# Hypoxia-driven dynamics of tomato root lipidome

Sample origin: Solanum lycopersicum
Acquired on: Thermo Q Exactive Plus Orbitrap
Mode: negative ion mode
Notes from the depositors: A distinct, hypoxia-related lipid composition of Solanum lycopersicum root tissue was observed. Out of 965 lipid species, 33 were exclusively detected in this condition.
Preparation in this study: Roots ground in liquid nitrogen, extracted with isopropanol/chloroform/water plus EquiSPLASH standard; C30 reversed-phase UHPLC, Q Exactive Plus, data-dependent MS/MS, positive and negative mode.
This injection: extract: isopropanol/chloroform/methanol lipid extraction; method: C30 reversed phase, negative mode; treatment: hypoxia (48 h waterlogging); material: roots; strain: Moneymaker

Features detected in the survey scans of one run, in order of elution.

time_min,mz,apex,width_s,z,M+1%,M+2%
4.61,115.9150,9.9e4,20,-,-,-
4.61,144.9165,9.4e4,9,-,-,-
4.62,147.9199,1.3e5,144,-,-,-
4.62,144.9169,8.8e4,13,-,-,-
4.63,117.9177,4.0e5,18,-,-,-
4.63,194.9291,9.8e4,258,-,-,-
4.65,112.9802,9.6e4,6,-,-,-
4.65,112.9450,8.8e4,9,-,-,-
4.65,115.9607,7.3e4,5,-,-,-
4.65,118.9313,7.2e4,13,-,-,-
4.65,113.0239,7.2e4,2,-,-,-
4.66,158.9091,5.8e4,9,-,-,-
4.67,115.9593,9.0e4,14,-,-,-
4.70,112.9803,1.2e5,8,-,-,-
4.71,158.9674,9.6e4,8,-,-,-
4.72,113.0229,1.4e5,5,-,-,-
4.72,112.9804,1.1e5,8,-,-,-
4.72,115.9156,8.8e4,21,-,-,-
4.72,159.0389,8.7e4,7,-,-,-
4.72,180.9724,7.4e4,5,-,-,-
4.73,226.9780,4.5e5,29,-,-,-
4.73,117.9238,1.2e5,43,-,-,-
4.73,102.9305,9.4e4,57,-,-,-
4.73,779.4071,8.4e4,7,-,-,-
4.73,112.9874,8.3e4,26,-,-,-
4.73,426.1601,7.0e4,6,-,-,-
4.82,142.9277,5.8e5,7,-,-,-
4.83,386.1402,1.3e5,8,1,23,-
4.83,341.1423,6.9e4,7,-,-,-
4.84,130.9276,1.9e5,2,-,-,-
4.84,158.9675,1.0e5,12,-,-,-
4.87,158.9079,7.2e4,7,-,-,-
4.88,113.9875,4.0e5,28,-,-,-
4.88,279.0720,3.3e5,5,-,-,-
4.88,112.9883,1.4e5,27,-,-,-
4.88,135.8935,1.2e5,11,-,-,-
4.88,112.9802,1.1e5,17,-,-,-
4.88,114.9885,1.1e5,22,-,-,-
4.88,128.0339,9.5e4,10,-,-,-
4.88,158.9897,9.5e4,25,-,-,-
4.88,251.0406,6.5e4,6,-,-,-
4.89,136.8903,3.2e5,10,-,-,-
4.89,113.0233,1.3e5,11,-,-,-
4.89,349.2416,9.9e4,8,1,25,-
4.89,115.9152,9.1e4,13,-,-,-
4.90,117.9349,5.7e5,14,-,-,-
4.90,146.9222,1.6e5,13,-,-,-
4.90,115.9603,8.8e4,13,-,-,-
4.90,261.9140,6.4e4,21,-,-,-
4.92,341.8572,1.2e5,20,-,-,-
4.93,101.9322,4.0e5,116,-,-,-
4.93,115.9154,9.6e4,12,-,-,-
4.94,112.9804,1.0e5,10,-,-,-
4.95,279.2328,2.6e5,11,-,-,-
4.95,158.9679,1.2e5,9,-,-,-
4.95,158.9100,1.0e5,12,-,-,-
4.96,538.1328,2.4e5,8,1,50,14
4.96,325.2383,1.5e5,9,-,-,-
4.96,158.9812,1.1e5,25,-,-,-
4.96,248.9602,1.0e5,21,-,-,-
4.96,159.0403,9.7e4,7,-,-,-
4.97,112.9456,1.4e5,11,-,-,-
4.97,422.1615,9.1e4,21,1,28,-
4.97,115.8794,8.5e4,9,-,-,-
4.98,117.9349,5.1e5,6,-,-,-
5.00,113.0237,8.4e4,4,-,-,-
5.02,117.9176,3.5e5,7,-,-,-
5.02,193.9304,6.4e4,21,-,-,-
5.03,130.9276,2.2e5,19,-,-,-
5.03,115.9152,9.0e4,10,-,-,-
5.03,112.9448,8.0e4,6,-,-,-
5.05,144.8663,7.1e4,6,-,-,-
5.08,144.8645,6.6e4,3,-,-,-
5.09,115.8784,7.8e4,13,-,-,-
5.10,115.9152,1.0e5,5,-,-,-
5.10,386.1402,1.1e5,9,1,18,-
5.10,113.0227,1.1e5,19,-,-,-
5.10,144.9164,9.3e4,20,-,-,-
5.12,115.9601,9.0e4,9,-,-,-
5.13,144.9796,7.1e4,6,-,-,-
5.14,131.9143,3.1e5,30,-,-,-
5.14,115.8796,8.6e4,5,-,-,-
5.14,112.9460,7.1e4,5,-,-,-
5.14,118.9313,6.7e4,42,-,-,-
5.15,117.9176,3.9e5,8,-,-,-
5.15,115.9152,9.8e4,9,-,-,-
5.16,100.9244,3.5e5,7,-,-,-
5.17,265.1443,1.9e5,7,1,19,-
5.17,144.8648,9.0e4,8,-,-,-
5.17,115.9152,8.5e4,12,-,-,-
5.18,112.9807,6.5e4,4,-,-,-
5.19,118.9227,5.7e5,43,-,-,-
5.20,131.9143,3.1e5,4,-,-,-
5.20,134.9205,1.4e5,28,-,-,-
5.20,115.9592,9.2e4,7,-,-,-
5.20,144.9780,8.5e4,10,-,-,-
5.21,133.9222,5.4e5,194,-,-,-
5.21,130.9276,2.4e5,29,-,-,-
5.23,190.9273,1.0e5,72,-,-,-
5.24,115.9605,6.3e4,1,-,-,-
